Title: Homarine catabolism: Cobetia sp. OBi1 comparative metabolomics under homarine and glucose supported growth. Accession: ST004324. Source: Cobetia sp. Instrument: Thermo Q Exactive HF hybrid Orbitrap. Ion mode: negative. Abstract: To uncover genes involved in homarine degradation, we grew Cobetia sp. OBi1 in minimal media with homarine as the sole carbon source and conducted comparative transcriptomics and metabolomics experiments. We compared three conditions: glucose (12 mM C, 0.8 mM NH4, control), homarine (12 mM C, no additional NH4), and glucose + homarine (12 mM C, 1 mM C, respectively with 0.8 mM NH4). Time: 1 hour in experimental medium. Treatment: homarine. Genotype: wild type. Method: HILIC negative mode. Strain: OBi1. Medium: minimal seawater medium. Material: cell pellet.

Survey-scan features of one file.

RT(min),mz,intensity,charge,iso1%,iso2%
5.79,138.046,4.0e4,-,-,-
5.82,157.011,4.1e4,-,-,-
5.84,156.996,3.1e4,-,-,-
5.87,131.035,5.7e4,-,-,-
5.88,94.997,3.7e4,-,-,-
5.90,203.869,3.3e4,-,-,-
5.95,140.985,9.9e4,-,-,-
5.96,244.066,8.7e4,-,-,-
5.96,425.046,2.8e4,-,-,-
5.98,110.024,3.8e4,-,-,-
5.98,61.017,3.0e4,-,-,-
5.99,159.077,1.9e5,1,7,-
5.99,145.014,2.9e4,-,-,-
5.99,133.059,2.7e4,-,-,-
6.01,120.056,1.9e5,-,-,-
6.01,145.051,1.8e5,-,-,-
6.01,130.040,1.4e5,-,-,-
6.01,133.051,1.4e5,-,-,-
6.01,136.051,1.1e5,-,-,-
6.01,121.051,1.1e5,-,-,-
6.01,131.035,1.1e5,-,-,-
6.01,118.040,1.1e5,-,-,-
6.01,159.067,1.0e5,-,-,-
6.01,157.051,9.7e4,-,-,-
6.01,150.067,9.5e4,-,-,-
6.01,147.067,8.7e4,-,-,-
6.01,186.078,6.9e4,-,-,-
6.01,144.056,6.8e4,-,-,-
6.01,89.013,3.6e4,-,-,-
6.01,133.040,3.5e4,-,-,-
6.01,165.078,3.3e4,-,-,-
6.01,187.062,3.3e4,-,-,-
6.01,185.082,3.2e4,-,-,-
6.02,238.128,5.4e4,-,-,-
6.02,95.984,3.2e4,-,-,-
6.04,243.018,3.2e4,-,-,-
6.04,241.218,3.0e4,-,-,-
6.06,306.058,1.3e5,1,13,-
6.07,113.023,7.7e4,-,-,-
6.09,79.956,2.7e4,-,-,-
6.10,123.901,1.7e5,-,-,-
6.14,279.039,3.4e4,-,-,-
6.15,66.009,5.1e4,-,-,-
6.18,171.067,9.0e4,-,-,-
6.18,186.078,7.0e4,-,-,-
6.18,116.024,4.7e4,-,-,-
6.18,94.962,4.4e4,-,-,-
6.18,119.060,3.9e4,-,-,-
6.18,84.019,3.6e4,-,-,-
6.18,200.094,2.8e4,-,-,-
6.18,135.055,2.7e4,-,-,-
6.18,173.046,2.7e4,-,-,-
6.21,198.078,4.0e4,-,-,-
6.23,129.091,5.3e4,-,-,-
6.23,69.008,3.5e4,-,-,-
6.23,80.916,2.7e4,-,-,-
6.25,76.987,8.5e4,-,-,-
6.26,61.998,7.5e4,-,-,-
6.28,61.017,3.6e4,-,-,-
6.28,61.004,3.1e4,-,-,-
6.30,61.002,6.9e4,-,-,-
6.30,119.034,6.0e4,-,-,-
6.33,156.066,2.9e4,-,-,-
6.33,84.027,2.7e4,-,-,-
6.34,312.900,2.7e4,-,-,-
6.36,76.987,8.9e4,-,-,-
6.41,276.932,2.8e4,-,-,-
6.42,135.030,1.9e5,-,-,-
6.42,146.024,5.9e4,-,-,-
6.42,212.133,4.9e4,-,-,-
6.42,212.874,4.4e4,-,-,-
6.42,130.930,3.0e4,-,-,-
6.44,210.059,2.0e5,-,-,-
6.44,141.000,1.4e5,-,-,-
6.44,93.020,1.1e5,-,-,-
6.44,68.024,7.7e4,-,-,-
6.44,120.031,5.8e4,-,-,-
6.44,211.280,4.1e4,-,-,-
6.44,117.055,3.2e4,-,-,-
6.46,84.008,2.5e5,-,-,-
6.46,113.035,2.4e5,-,-,-
6.46,212.017,5.3e4,-,-,-
6.46,61.009,3.5e4,-,-,-
6.47,163.062,1.1e5,-,-,-
6.47,131.035,9.5e4,-,-,-
6.47,157.011,6.9e4,-,-,-
6.47,108.056,5.5e4,-,-,-
6.47,185.154,3.2e4,-,-,-
6.47,127.050,3.0e4,-,-,-
6.47,312.173,2.7e4,-,-,-
6.49,125.899,9.1e4,-,-,-
6.49,258.921,5.6e4,-,-,-
6.49,61.036,5.0e4,-,-,-
6.49,61.017,4.8e4,-,-,-
6.49,198.954,4.0e4,-,-,-
6.50,93.008,5.6e4,-,-,-
6.50,111.030,2.7e4,-,-,-
6.52,171.067,8.6e4,-,-,-
6.52,147.067,8.3e4,-,-,-
6.52,94.004,3.2e4,-,-,-
6.52,123.019,3.2e4,-,-,-
6.52,132.867,2.8e4,-,-,-
6.52,110.043,2.7e4,-,-,-
6.53,95.975,1.4e5,-,-,-
6.53,212.132,5.3e4,-,-,-
6.53,94.997,4.8e4,-,-,-
6.53,61.005,3.2e4,-,-,-
6.55,85.028,2.5e5,-,-,-
6.55,346.872,4.4e4,-,-,-
6.57,227.439,3.8e4,-,-,-
6.57,159.011,3.2e4,-,-,-
6.57,257.240,2.9e4,-,-,-
6.57,145.014,2.8e4,-,-,-
6.57,107.037,2.6e4,-,-,-
6.58,61.027,5.2e4,-,-,-
6.60,130.040,1.1e5,-,-,-
6.60,122.035,9.2e4,-,-,-
6.60,159.067,8.7e4,-,-,-
6.60,157.051,8.0e4,-,-,-
6.60,336.899,5.9e4,-,-,-
6.60,146.072,4.7e4,-,-,-
6.60,140.046,2.9e4,-,-,-
6.61,95.983,7.2e4,-,-,-
6.65,124.990,1.1e5,-,-,-
6.68,145.051,1.5e5,-,-,-
6.68,66.009,4.5e4,-,-,-
6.68,226.083,2.9e4,-,-,-
6.69,114.019,9.0e4,-,-,-
6.69,76.987,5.9e4,-,-,-
6.69,115.014,3.3e4,-,-,-
6.71,300.964,8.8e4,-,-,-
6.71,142.050,3.0e4,-,-,-
6.73,339.905,2.0e5,-,-,-
6.73,98.966,3.2e4,-,-,-
6.73,133.991,2.8e4,-,-,-
6.74,130.086,2.2e5,-,-,-
6.74,128.993,7.0e4,-,-,-
6.74,61.036,4.3e4,-,-,-
6.74,227.435,3.4e4,-,-,-
6.76,312.900,3.8e4,-,-,-
6.76,414.876,3.4e4,-,-,-
6.78,129.091,7.2e4,-,-,-
6.78,143.034,6.7e4,-,-,-
6.78,94.997,4.6e4,-,-,-
6.78,99.044,3.6e4,-,-,-
6.78,170.082,3.1e4,-,-,-
6.78,236.953,2.7e4,-,-,-
6.79,61.027,4.1e4,-,-,-
6.81,66.009,4.5e4,-,-,-
6.83,242.052,6.0e4,-,-,-
6.83,94.963,4.9e4,-,-,-
6.83,124.982,2.7e4,-,-,-
6.86,147.067,7.6e4,-,-,-
6.86,173.083,5.3e4,-,-,-
6.86,175.062,5.1e4,-,-,-
6.86,162.067,4.7e4,-,-,-
6.86,198.078,4.1e4,-,-,-
6.86,127.050,3.4e4,-,-,-
6.86,165.078,2.9e4,-,-,-
6.86,162.078,2.6e4,-,-,-
6.87,78.966,8.3e4,-,-,-
6.87,127.896,3.6e4,-,-,-
6.89,131.036,9.1e4,-,-,-
6.89,144.056,5.0e4,-,-,-
6.89,79.956,4.0e4,-,-,-
6.89,146.072,3.7e4,-,-,-
6.89,161.083,3.6e4,-,-,-
6.89,116.024,3.2e4,-,-,-
6.89,474.843,3.0e4,-,-,-
6.89,173.046,2.7e4,-,-,-
6.91,123.901,2.3e5,-,-,-
6.91,311.902,6.5e4,-,-,-
6.98,194.940,2.3e5,-,-,-
6.98,105.935,1.1e5,-,-,-
6.98,148.043,8.7e4,-,-,-
6.98,234.932,4.4e4,-,-,-
6.98,122.967,2.7e4,-,-,-
6.98,99.055,2.6e4,-,-,-
6.99,292.892,1.3e5,-,-,-
6.99,121.029,9.0e4,-,-,-
6.99,195.906,3.9e4,-,-,-
6.99,159.011,2.9e4,-,-,-
6.99,112.039,2.7e4,-,-,-
7.01,61.004,5.0e4,-,-,-
7.01,98.955,3.2e4,-,-,-
7.02,68.024,4.6e4,-,-,-
7.04,310.903,2.7e5,-,-,-
7.04,170.996,7.0e4,-,-,-
7.04,164.035,6.6e4,-,-,-
7.04,139.975,3.1e4,-,-,-
7.04,101.035,2.9e4,-,-,-
7.06,313.931,1.2e5,-,-,-
7.06,111.019,8.1e4,-,-,-
7.06,61.036,5.8e4,-,-,-
7.06,94.963,5.3e4,-,-,-
7.06,378.941,4.0e4,-,-,-
7.06,143.071,2.7e4,-,-,-
7.07,96.984,2.2e5,-,-,-
7.07,115.033,1.4e5,-,-,-
7.07,354.867,3.0e4,-,-,-
7.09,94.997,5.4e4,-,-,-
7.09,117.928,5.2e4,-,-,-
7.09,560.876,5.0e4,-,-,-
7.09,234.922,4.8e4,-,-,-
7.09,140.071,2.9e4,-,-,-
7.09,129.001,2.8e4,-,-,-
7.11,194.906,2.2e5,-,-,-
7.11,61.998,1.0e5,-,-,-
7.11,167.057,9.8e4,-,-,-
7.12,76.987,7.5e4,-,-,-
7.12,69.008,4.1e4,-,-,-
7.12,116.034,3.5e4,-,-,-
7.12,108.039,3.0e4,-,-,-
7.12,96.019,2.9e4,-,-,-
7.12,298.990,2.7e4,-,-,-
7.12,123.019,2.6e4,-,-,-
7.14,107.933,6.0e4,-,-,-
7.14,370.869,4.7e4,-,-,-
7.14,61.004,3.9e4,-,-,-
7.14,325.028,3.5e4,-,-,-
7.15,174.954,2.5e5,-,-,-
7.15,155.946,1.1e5,-,-,-
7.15,208.934,9.4e4,-,-,-
7.15,309.083,7.0e4,-,-,-
7.15,179.056,5.7e4,-,-,-
7.15,61.017,5.5e4,-,-,-
7.15,332.885,5.2e4,-,-,-
7.15,272.884,3.8e4,-,-,-
7.15,172.007,3.0e4,-,-,-
7.15,166.957,2.9e4,-,-,-
7.17,131.084,2.7e5,1,9,-
7.17,101.060,1.3e5,-,-,-
7.17,150.041,7.2e4,-,-,-
7.17,156.943,6.2e4,-,-,-
7.17,174.962,5.6e4,-,-,-
7.17,176.929,4.6e4,-,-,-
7.17,366.036,4.3e4,-,-,-
7.17,210.932,4.2e4,-,-,-
7.17,98.966,4.0e4,-,-,-
7.17,293.892,3.0e4,-,-,-
7.17,160.949,2.7e4,-,-,-
7.18,286.912,4.6e4,-,-,-
7.18,134.972,3.9e4,-,-,-
7.20,235.954,2.2e5,-,-,-
7.20,101.023,1.7e5,-,-,-
7.20,135.067,3.4e4,-,-,-
7.20,61.005,3.2e4,-,-,-
7.20,348.870,3.1e4,-,-,-
7.20,237.950,2.9e4,-,-,-
7.22,233.924,5.8e4,-,-,-
7.22,206.046,3.8e4,-,-,-
7.22,215.033,3.5e4,-,-,-
7.23,113.023,1.1e5,-,-,-
7.23,215.838,6.5e4,-,-,-
7.23,94.996,5.0e4,-,-,-
7.23,84.019,4.3e4,-,-,-
7.23,227.440,3.5e4,-,-,-
7.23,90.970,3.2e4,-,-,-
7.23,241.218,2.6e4,-,-,-
7.25,157.086,2.9e4,-,-,-
7.25,94.741,2.7e4,-,-,-
7.26,100.039,7.6e4,-,-,-
7.26,95.219,2.9e4,-,-,-
7.26,126.055,2.6e4,-,-,-
7.28,102.055,2.0e5,-,-,-
7.28,95.975,1.4e5,-,-,-
7.30,178.996,7.3e4,-,-,-
7.31,240.997,4.4e4,-,-,-
7.33,142.050,2.7e4,-,-,-
7.34,71.013,1.5e5,-,-,-
7.34,165.019,1.1e5,-,-,-
7.37,144.056,2.8e4,-,-,-
7.41,111.055,1.7e5,-,-,-
7.41,76.987,1.1e5,-,-,-
7.41,107.024,8.0e4,-,-,-
7.41,65.997,7.5e4,-,-,-
7.41,108.019,6.1e4,-,-,-
7.41,161.083,3.9e4,-,-,-
7.41,312.851,2.8e4,-,-,-
7.41,135.056,2.7e4,-,-,-
7.42,408.839,4.8e4,-,-,-
7.44,61.002,7.0e4,-,-,-
7.44,410.837,6.2e4,-,-,-
7.45,334.857,4.4e4,-,-,-
7.45,274.867,4.2e4,-,-,-
7.45,340.848,3.1e4,-,-,-
7.47,120.908,3.8e4,-,-,-
7.47,204.086,3.1e4,-,-,-
7.47,84.027,2.9e4,-,-,-
7.47,172.007,2.7e4,-,-,-
7.49,122.085,7.5e4,-,-,-
7.50,184.085,1.7e5,-,-,-
7.50,61.998,1.0e5,-,-,-
7.50,276.864,3.3e4,-,-,-
7.50,314.850,3.0e4,-,-,-
7.50,160.949,2.9e4,-,-,-
7.52,133.051,1.6e5,-,-,-
7.52,130.040,1.5e5,-,-,-
7.52,121.051,1.4e5,-,-,-
7.52,163.062,1.2e5,-,-,-
7.52,136.051,1.1e5,-,-,-
7.52,122.035,9.6e4,-,-,-
7.52,93.008,9.2e4,-,-,-
7.52,150.067,9.1e4,-,-,-
7.52,175.062,7.0e4,-,-,-
7.52,146.072,5.6e4,-,-,-
7.52,177.078,4.9e4,-,-,-
7.52,115.014,3.9e4,-,-,-
7.52,152.046,3.0e4,-,-,-
7.53,228.972,1.2e5,-,-,-
7.53,61.017,7.9e4,-,-,-
7.55,145.051,2.5e5,-,-,-
7.55,203.082,2.3e5,-,-,-
7.55,120.056,1.5e5,-,-,-
7.55,105.045,1.5e5,-,-,-
7.55,131.036,1.3e5,-,-,-
7.55,118.040,1.3e5,-,-,-
7.55,148.051,1.2e5,-,-,-
7.55,134.035,1.1e5,-,-,-
7.55,230.970,1.1e5,-,-,-
7.55,96.056,8.7e4,-,-,-
7.55,90.009,7.8e4,-,-,-
7.55,149.046,5.9e4,-,-,-
7.55,173.083,4.7e4,-,-,-
7.55,172.062,4.5e4,-,-,-
7.55,95.984,4.3e4,-,-,-
7.55,134.072,4.1e4,-,-,-
7.55,171.102,2.7e4,-,-,-
7.58,436.834,4.9e4,-,-,-
7.58,61.004,4.6e4,-,-,-
7.58,258.783,3.5e4,-,-,-
7.61,259.986,2.8e4,-,-,-
7.63,101.035,3.3e4,-,-,-
7.65,185.022,2.5e5,-,-,-
7.65,88.003,1.5e5,-,-,-
7.65,206.101,4.8e4,-,-,-
7.65,61.009,3.5e4,-,-,-
7.65,358.856,3.1e4,-,-,-
7.66,216.898,1.5e5,-,-,-
7.66,96.911,4.9e4,-,-,-
7.68,220.767,9.2e4,-,-,-
7.68,203.903,7.1e4,-,-,-
7.68,266.090,3.2e4,-,-,-
7.70,99.008,3.2e4,-,-,-
7.71,360.872,1.2e5,-,-,-
7.71,118.910,3.9e4,-,-,-
7.73,122.024,2.1e5,-,-,-
7.73,61.017,8.7e4,-,-,-
7.73,394.818,6.4e4,-,-,-
7.73,80.902,5.5e4,-,-,-
7.73,198.799,4.4e4,-,-,-
7.75,299.686,2.0e5,-,-,-
7.75,392.820,1.6e5,-,-,-
7.75,390.822,1.4e5,-,-,-
7.75,354.878,1.2e5,-,-,-
7.75,61.036,6.3e4,-,-,-
7.75,233.932,5.8e4,-,-,-
7.75,119.034,2.9e4,-,-,-
7.77,162.840,1.5e5,-,-,-
7.77,207.899,7.6e4,-,-,-
7.77,231.934,4.2e4,-,-,-
7.77,117.928,3.9e4,-,-,-
7.78,158.844,1.3e5,-,-,-
7.78,374.869,7.4e4,-,-,-
7.78,61.027,5.4e4,-,-,-
7.78,472.861,3.0e4,-,-,-
7.80,227.436,5.2e4,-,-,-
7.80,235.930,3.5e4,-,-,-
7.82,376.867,8.0e4,-,-,-
7.82,80.930,6.0e4,-,-,-
7.82,358.856,3.4e4,-,-,-
7.83,179.844,5.9e4,-,-,-
7.83,298.687,5.7e4,-,-,-
7.83,345.879,4.2e4,-,-,-
7.83,470.862,4.1e4,-,-,-
7.83,375.870,3.1e4,-,-,-
7.85,301.889,6.1e4,-,-,-
7.85,303.887,6.0e4,-,-,-
7.85,181.842,4.9e4,-,-,-
7.85,356.858,3.7e4,-,-,-
7.89,160.842,2.6e5,-,-,-
7.89,80.902,7.3e4,-,-,-
7.89,296.689,5.0e4,-,-,-
7.89,173.093,4.9e4,-,-,-
7.89,317.051,3.9e4,-,-,-
7.89,116.034,3.8e4,-,-,-
7.89,256.886,3.7e4,-,-,-
7.91,176.904,2.4e5,-,-,-
7.91,174.906,2.3e5,-,-,-
7.91,205.901,1.4e5,-,-,-
7.91,343.881,5.9e4,-,-,-
7.91,300.684,3.8e4,-,-,-
7.92,210.059,1.9e5,-,-,-
7.92,220.894,1.7e5,-,-,-
7.92,141.000,1.5e5,-,-,-
7.92,61.998,1.4e5,-,-,-
7.92,141.922,6.0e4,-,-,-
7.92,78.905,5.9e4,-,-,-
7.92,212.019,5.6e4,-,-,-
7.92,283.629,3.7e4,-,-,-
